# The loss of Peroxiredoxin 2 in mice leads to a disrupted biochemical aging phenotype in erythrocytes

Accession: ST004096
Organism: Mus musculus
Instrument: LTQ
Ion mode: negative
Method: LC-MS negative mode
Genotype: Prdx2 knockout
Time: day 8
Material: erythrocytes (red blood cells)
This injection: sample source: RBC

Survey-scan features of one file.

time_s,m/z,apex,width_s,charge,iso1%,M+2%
290,414.7,1.5e3,8,-,-,-
290,472.8,1.4e3,4,-,-,-
290,617.6,1.1e3,2,-,-,-
290,583.3,1.0e3,8,-,-,-
291,512.2,1.4e3,2,-,-,-
291,478.6,1.4e3,10,-,-,-
291,308.2,1.1e3,4,-,-,-
291,670.7,1.0e3,4,-,-,-
291,486.7,9.8e2,3,-,-,-
291,683.3,9.5e2,6,-,-,-
291,312.4,1.0e4,5,-,-,-
291,266.4,5.0e3,3,-,-,-
291,489.8,1.7e3,3,-,-,-
291,425.1,1.6e3,3,-,-,-
291,353.3,1.4e3,6,-,-,-
291,539.7,1.3e3,3,-,-,-
291,515.7,1.2e3,2,-,-,-
291,443.2,1.2e3,4,-,-,-
291,236.3,1.1e3,4,-,-,-
291,542.7,1.0e3,3,-,-,-
291,491.6,1.0e3,5,-,-,-
291,204.0,9.9e2,4,-,-,-
291,464.5,9.7e2,5,-,-,-
292,238.2,3.9e3,2,-,-,-
292,156.5,2.6e3,7,-,-,-
292,268.5,2.5e3,4,-,-,-
292,406.8,1.4e3,12,-,-,-
292,637.8,1.4e3,6,-,-,-
292,598.9,1.0e3,2,-,-,-
292,520.6,9.3e2,5,-,-,-
292,455.2,9.2e2,5,-,-,-
292,344.5,9.6e3,2,-,-,-
292,343.5,5.2e3,2,-,-,-
292,342.6,4.9e3,2,-,-,-
292,340.6,4.0e3,2,-,-,-
292,170.1,3.0e3,5,-,-,-
292,341.5,2.6e3,2,-,-,-
292,339.5,2.4e3,5,-,-,-
292,572.1,2.1e3,3,-,-,-
292,429.5,1.7e3,7,-,-,-
292,564.4,1.5e3,4,-,-,-
292,393.4,1.5e3,7,-,-,-
292,369.2,1.4e3,2,-,-,-
292,360.0,1.2e3,2,-,-,-
292,406.3,1.2e3,4,-,-,-
292,302.6,1.2e3,2,-,-,-
292,479.5,1.1e3,5,-,-,-
292,422.3,1.0e3,3,-,-,-
292,518.2,9.1e2,5,-,-,-
293,395.4,1.6e3,5,-,-,-
293,303.3,1.6e3,6,-,-,-
293,337.5,1.4e3,3,-,-,-
293,475.7,1.3e3,9,-,-,-
293,262.2,1.3e3,5,-,-,-
293,494.9,1.2e3,2,-,-,-
293,436.0,1.1e3,3,-,-,-
293,461.4,1.1e3,4,-,-,-
293,431.6,9.4e2,3,-,-,-
293,523.1,9.3e2,2,-,-,-
293,399.0,2.8e3,3,-,-,-
293,516.1,2.6e3,2,-,-,-
293,524.4,2.5e3,4,-,-,-
293,327.4,2.1e3,4,-,-,-
293,350.1,1.7e3,4,-,-,-
293,436.8,1.7e3,9,-,-,-
293,585.6,1.3e3,4,-,-,-
293,471.6,1.2e3,3,-,-,-
293,452.8,1.1e3,6,-,-,-
293,376.5,1.1e3,3,-,-,-
293,246.3,9.0e2,5,-,-,-
294,348.5,2.0e3,5,-,-,-
294,367.7,1.9e3,8,-,-,-
294,386.8,1.6e3,3,-,-,-
294,447.1,1.2e3,5,-,-,-
294,321.6,1.0e3,3,-,-,-
294,481.9,1.0e3,6,-,-,-
294,733.5,9.9e2,2,-,-,-
294,496.6,9.2e2,3,-,-,-
294,476.3,2.0e3,6,-,-,-
294,462.7,1.5e3,4,-,-,-
294,240.1,9.9e2,5,-,-,-
295,144.4,5.6e3,2,-,-,-
295,400.7,2.6e3,5,-,-,-
295,556.1,1.5e3,8,-,-,-
295,408.6,1.5e3,3,-,-,-
295,433.4,1.4e3,5,-,-,-
295,480.5,1.4e3,6,-,-,-
295,498.1,1.2e3,7,-,-,-
295,392.3,2.6e3,4,-,-,-
295,224.3,2.3e3,6,-,-,-
295,502.2,2.2e3,18,-,-,-
295,353.3,2.1e3,3,-,-,-
295,525.5,1.4e3,5,-,-,-
295,566.1,1.3e3,3,-,-,-
295,302.2,1.2e3,2,-,-,-
295,304.2,1.1e3,4,-,-,-
295,617.3,1.1e3,2,-,-,-
295,636.7,1.1e3,2,-,-,-
295,545.7,1.0e3,3,-,-,-
295,323.4,9.3e2,8,-,-,-
